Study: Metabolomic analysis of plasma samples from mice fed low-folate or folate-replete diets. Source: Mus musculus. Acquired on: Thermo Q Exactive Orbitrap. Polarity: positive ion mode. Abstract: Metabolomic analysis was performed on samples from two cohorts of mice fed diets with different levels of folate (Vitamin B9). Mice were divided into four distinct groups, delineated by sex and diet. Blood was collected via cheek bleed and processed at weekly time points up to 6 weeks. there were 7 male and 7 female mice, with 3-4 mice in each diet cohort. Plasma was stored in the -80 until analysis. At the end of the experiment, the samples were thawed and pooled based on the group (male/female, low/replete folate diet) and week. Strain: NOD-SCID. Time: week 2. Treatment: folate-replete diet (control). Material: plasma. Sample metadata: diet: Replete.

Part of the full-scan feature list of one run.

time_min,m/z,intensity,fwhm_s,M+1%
2.40,796.523,1.6e5,8,-
2.40,764.596,1.3e5,9,-
2.40,447.347,1.2e5,11,-
2.42,130.086,9.3e5,6,-
2.42,174.113,5.3e5,34,-
2.42,87.175,4.8e5,12,-
2.42,134.027,4.6e5,28,-
2.42,816.641,2.7e5,18,-
2.42,87.287,2.4e5,16,-
2.42,166.053,2.3e5,12,-
2.42,124.043,2.1e5,11,-
2.42,128.071,1.3e5,15,-
2.42,146.118,1.2e5,13,-
2.44,166.086,5.7e5,27,-
2.44,224.041,1.6e5,29,-
2.44,242.175,1.6e5,22,-
2.44,610.539,1.5e5,39,-
2.44,332.331,1.3e5,12,-
2.44,208.108,1.0e5,7,-
2.46,173.117,1.5e5,33,-
2.48,240.084,7.1e5,26,-
2.48,327.008,2.8e5,341,-
2.48,198.053,1.5e5,9,-
2.48,854.566,1.2e5,16,-
2.50,181.026,9.5e5,12,-
2.50,222.053,1.6e5,9,-
2.50,144.102,1.5e5,26,-
2.50,88.021,1.2e5,15,-
2.50,219.196,1.1e5,14,-
2.50,124.084,9.7e4,18,-
2.52,176.038,7.3e5,28,-
2.52,122.060,1.8e5,12,-
2.52,690.618,1.7e5,13,-
2.52,202.053,1.5e5,11,-
2.52,193.159,1.4e5,12,-
2.53,290.269,1.8e5,25,-
2.53,796.618,1.6e5,28,-
2.53,838.558,1.6e5,38,-
2.53,129.066,1.3e5,8,-
2.53,797.587,1.3e5,33,-
2.53,770.566,1.1e5,12,-
2.55,212.106,2.7e5,18,-
2.55,792.588,1.8e5,18,-
2.55,136.076,1.3e5,26,-
2.55,98.984,1.1e5,11,-
2.55,168.113,8.7e4,11,-
2.57,130.086,1.0e6,7,-
2.57,153.114,5.6e5,13,-
2.57,111.092,5.0e5,9,-
2.57,73.076,4.3e5,26,-
2.57,137.082,3.3e5,19,-
2.57,176.071,1.7e5,29,-
2.57,156.999,1.5e5,7,-
2.57,84.056,1.5e5,47,-
2.57,151.087,1.3e5,11,-
2.57,265.165,1.1e5,6,-
2.57,820.583,9.5e4,8,-
2.59,76.039,6.8e5,29,-
2.59,261.189,1.9e5,35,-
2.59,302.207,1.6e5,7,-
2.59,172.153,1.3e5,41,-
2.59,837.548,1.2e5,24,-
2.59,212.109,1.1e5,12,-
2.61,87.175,4.0e5,21,-
2.61,90.177,2.2e5,34,-
2.61,231.143,2.1e5,156,-
2.61,89.729,2.1e5,9,-
2.61,116.017,1.8e5,12,-
2.61,496.302,1.7e5,12,-
2.61,864.576,1.4e5,11,-
2.61,143.082,1.4e5,9,-
2.61,740.522,1.3e5,9,-
2.61,297.154,1.2e5,27,-
2.61,189.149,8.6e4,7,-
2.63,92.082,1.5e5,11,-
2.63,148.087,1.3e5,21,-
2.63,553.406,1.0e5,11,-
2.63,89.953,8.1e4,9,-
2.63,846.752,8.1e4,14,-
2.65,122.071,2.9e5,25,-
2.65,482.360,1.8e5,5,-
2.65,216.123,1.1e5,20,-
2.65,574.316,1.1e5,13,-
2.65,394.289,1.1e5,7,-
2.65,84.731,1.1e5,32,-
2.67,125.082,2.7e5,39,-
2.67,251.037,2.1e5,12,-
2.67,152.071,1.8e5,34,-
2.67,163.098,1.7e5,45,-
2.67,138.066,1.7e5,37,-
2.67,92.639,1.5e5,12,-
2.67,149.082,1.4e5,35,-
2.67,888.570,1.4e5,34,-
2.67,478.293,1.3e5,8,-
2.67,163.075,1.2e5,7,-
2.67,92.844,1.0e5,36,-
2.67,508.340,9.8e4,13,-
2.67,792.551,9.5e4,8,-
2.69,132.102,4.0e5,19,-
2.69,99.055,1.8e5,72,-
